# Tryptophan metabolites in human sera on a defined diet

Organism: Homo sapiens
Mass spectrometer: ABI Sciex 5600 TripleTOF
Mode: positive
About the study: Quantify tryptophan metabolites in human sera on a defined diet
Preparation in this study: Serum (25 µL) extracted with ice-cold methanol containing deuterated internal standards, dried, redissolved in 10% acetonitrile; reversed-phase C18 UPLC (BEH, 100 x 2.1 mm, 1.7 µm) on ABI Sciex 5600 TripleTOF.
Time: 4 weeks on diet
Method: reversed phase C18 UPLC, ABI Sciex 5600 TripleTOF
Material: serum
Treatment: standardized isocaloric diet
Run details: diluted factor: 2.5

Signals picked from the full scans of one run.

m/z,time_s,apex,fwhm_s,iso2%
115.062,12,4.6e1,32,-
53.942,12,3.8e1,18,-
297.292,14,1.9e2,9,-
225.984,14,1.4e2,16,-
195.970,14,1.4e2,9,-
258.917,14,1.2e2,16,-
153.142,14,1.2e2,16,-
133.942,14,1.1e2,14,-
293.889,14,1.1e2,14,-
115.049,14,6.8e1,28,-
153.106,16,5.9e1,18,-
143.006,16,5.2e1,32,-
130.134,16,3.8e1,16,-
211.127,19,9.2e1,14,-
129.985,19,6.9e1,30,-
199.131,19,5.1e1,14,-
131.093,21,4.0e1,18,-
125.072,23,8.7e1,9,-
181.952,23,7.9e1,28,-
84.002,23,4.5e1,23,-
391.330,28,4.2e2,18,-
367.342,28,2.7e2,18,-
220.134,28,2.4e2,11,-
383.340,28,2.2e2,25,-
205.109,28,2.1e2,25,-
258.912,28,2.1e2,9,-
193.142,28,2.0e2,7,-
297.292,28,2.0e2,18,-
172.116,28,1.8e2,14,-
122.107,28,1.8e2,14,-
111.053,28,1.6e2,9,-
217.131,28,1.5e2,21,-
115.949,28,1.5e2,18,-
225.936,28,1.4e2,9,-
271.293,28,1.4e2,16,-
125.980,28,1.2e2,14,-
181.114,28,1.1e2,18,-
140.001,28,1.0e2,37,-
134.087,28,1.0e2,18,-
234.119,28,9.8e1,28,-
157.113,28,9.0e1,18,-
148.109,28,7.8e1,7,-
143.127,28,7.7e1,18,-
131.130,28,7.3e1,32,-
83.055,28,6.9e1,16,-
141.997,28,6.2e1,28,-
104.018,28,5.6e1,11,-
235.969,28,4.9e1,14,-
188.112,28,4.9e1,18,-
353.357,30,6.3e2,16,-
76.045,30,4.0e1,28,-
56.945,30,3.7e1,18,-
83.066,30,3.7e1,28,-
84.951,30,3.6e1,11,-
58.068,30,2.4e1,23,-
371.361,32,3.8e2,12,-
465.505,32,3.5e2,16,-
241.280,32,3.3e2,16,-
142.978,32,3.2e2,9,-
144.115,32,2.6e2,9,-
341.135,32,2.5e2,16,-
371.145,32,2.5e2,23,-
173.097,32,2.4e2,18,-
194.137,32,2.2e2,14,-
221.177,32,2.1e2,16,-
179.125,32,1.6e2,12,-
139.124,32,1.5e2,16,-
111.089,32,1.4e2,16,-
195.138,32,1.4e2,21,-
372.145,32,1.4e2,16,-
166.101,32,1.1e2,34,-
103.049,32,1.1e2,14,-
85.107,32,1.1e2,14,-
339.310,32,1.1e2,14,-
129.065,32,8.9e1,30,-
132.114,32,5.7e1,14,-
90.514,32,5.4e1,23,-
69.038,32,4.7e1,23,-
152.084,35,7.3e1,30,-
158.097,35,7.2e1,32,-
154.983,35,7.1e1,14,-
341.132,35,6.7e1,18,-
105.078,35,2.9e1,18,-
279.126,37,1.7e2,23,-
210.958,37,1.5e2,12,-
143.046,37,1.2e2,14,-
139.052,37,1.1e2,11,-
327.115,37,1.1e2,9,-
369.356,37,9.9e1,9,-
199.165,37,6.4e1,18,-
93.077,37,5.8e1,16,-
60.085,37,4.9e1,11,-
161.112,37,4.8e1,11,-
111.019,39,6.0e2,9,-
112.016,39,5.5e2,7,-
84.966,39,4.9e2,14,-
68.987,39,2.8e2,7,-
56.968,39,2.7e2,9,-
217.127,39,1.1e2,23,-
183.128,39,5.3e1,16,-
